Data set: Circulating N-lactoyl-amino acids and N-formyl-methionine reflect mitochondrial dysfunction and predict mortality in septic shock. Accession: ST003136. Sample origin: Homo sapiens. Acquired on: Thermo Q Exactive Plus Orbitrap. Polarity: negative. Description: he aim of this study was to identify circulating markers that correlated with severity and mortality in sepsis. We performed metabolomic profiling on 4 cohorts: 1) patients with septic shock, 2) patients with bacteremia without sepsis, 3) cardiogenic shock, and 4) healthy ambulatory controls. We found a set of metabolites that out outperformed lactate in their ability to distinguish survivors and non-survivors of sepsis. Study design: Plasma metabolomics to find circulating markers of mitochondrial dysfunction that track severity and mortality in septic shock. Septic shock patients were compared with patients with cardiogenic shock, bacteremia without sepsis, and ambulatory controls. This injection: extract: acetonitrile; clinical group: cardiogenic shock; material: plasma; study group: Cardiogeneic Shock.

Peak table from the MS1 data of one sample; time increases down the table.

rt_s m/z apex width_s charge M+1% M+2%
857 91.030 3.7e5 64 - - -
857 352.213 9.5e4 8 1 23 -
857 156.998 6.1e4 180 - - -
857 132.057 5.5e4 17 - - -
857 235.122 4.5e4 7 - - -
857 156.057 3.5e4 13 - - -
857 292.192 3.3e4 7 - - -
859 227.005 4.9e5 93 1 3 7
859 167.983 9.0e4 86 - - -
859 134.047 8.9e4 76 - - -
859 156.001 8.8e4 159 - - -
859 142.041 7.0e4 12 - - -
859 231.006 3.3e4 512 - - -
861 244.961 1.0e5 84 - - -
861 285.990 8.6e4 58 - - -
864 168.981 5.9e4 76 - - -
864 391.289 5.4e4 11 - - -
864 328.985 3.9e4 37 - - -
867 336.964 4.8e4 55 - - -
867 330.990 2.4e4 43 - - -
868 118.918 2.2e5 29 - - -
868 164.012 7.1e4 42 - - -
869 116.973 8.1e4 14 - - -
869 228.005 4.0e4 92 - - -
869 358.946 2.9e4 41 - - -
869 189.090 2.6e4 21 - - -
870 292.946 1.8e5 245 - - -
870 246.981 1.2e5 52 - - -
870 233.924 1.1e5 127 - - -
870 351.013 5.9e4 39 - - -
870 172.964 3.7e4 50 - - -
870 305.928 2.6e4 59 - - -
872 136.991 5.4e4 210 - - -
873 313.931 1.0e5 96 - - -
873 220.945 5.6e4 67 - - -
873 278.001 4.7e4 68 - - -
873 196.984 3.2e4 62 - - -
874 181.010 3.1e5 56 1 4 -
874 262.955 6.2e4 55 - - -
876 116.972 7.5e4 5 - - -
878 286.974 3.0e4 50 - - -
880 248.987 6.6e4 55 - - -
881 116.973 8.5e4 7 - - -
884 374.328 5.8e4 12 1 28 -
884 216.854 3.6e4 20 - - -
885 172.951 4.6e4 73 - - -
886 184.995 4.2e4 67 - - -
886 214.969 3.2e4 117 - - -
886 116.934 2.9e4 12 - - -
886 173.033 2.9e4 67 - - -
888 312.899 5.5e4 66 - - -
888 316.982 2.6e4 59 - - -
889 197.994 9.3e4 66 - - -
889 198.991 5.8e4 64 - - -
889 257.016 5.2e4 60 - - -
889 293.891 4.7e4 79 - - -
889 130.957 2.7e4 49 - - -
890 286.912 3.3e5 79 - - -
890 370.869 6.6e4 81 - - -
890 233.978 6.4e4 255 - - -
890 156.944 6.4e4 90 - - -
890 211.931 5.2e4 41 - - -
890 299.972 4.6e4 43 - - -
890 381.977 3.3e4 58 - - -
890 278.998 3.0e4 50 - - -
891 210.932 5.6e5 49 - - -
891 310.902 3.2e5 84 - - -
891 292.892 2.6e5 71 - - -
891 254.961 2.6e5 56 - - -
891 256.962 1.3e5 58 - - -
891 288.909 1.2e5 88 - - -
891 234.922 7.2e4 119 - - -
891 348.935 6.3e4 25 1 35 -
891 313.053 6.1e4 38 - - -
891 396.865 6.1e4 21 1 28 -
891 360.935 5.1e4 31 - - -
891 364.889 4.3e4 83 - - -
891 294.889 3.8e4 60 - - -
891 178.984 3.5e4 58 - - -
891 295.086 3.5e4 60 - - -
891 417.906 3.3e4 34 - - -
891 302.965 2.5e4 39 - - -
893 179.038 2.3e5 79 - - -
893 155.947 1.0e5 85 - - -
893 334.939 5.2e4 30 - - -
894 311.902 6.8e4 83 - - -
894 314.930 6.1e4 140 - - -
894 136.936 3.2e4 66 - - -
895 336.899 4.8e5 33 1 24 14
895 250.982 1.3e5 76 - - -
895 335.903 1.2e5 34 - - -
895 418.902 1.1e5 35 1 25 -
895 221.031 9.5e4 56 - - -
895 474.843 5.7e4 14 - - -
895 414.876 5.5e4 20 - - -
895 287.912 4.9e4 70 - - -
895 172.952 3.9e4 17 - - -
895 434.876 2.5e4 47 - - -
897 300.968 1.6e5 43 - - -
897 209.934 1.4e5 49 1 11 -
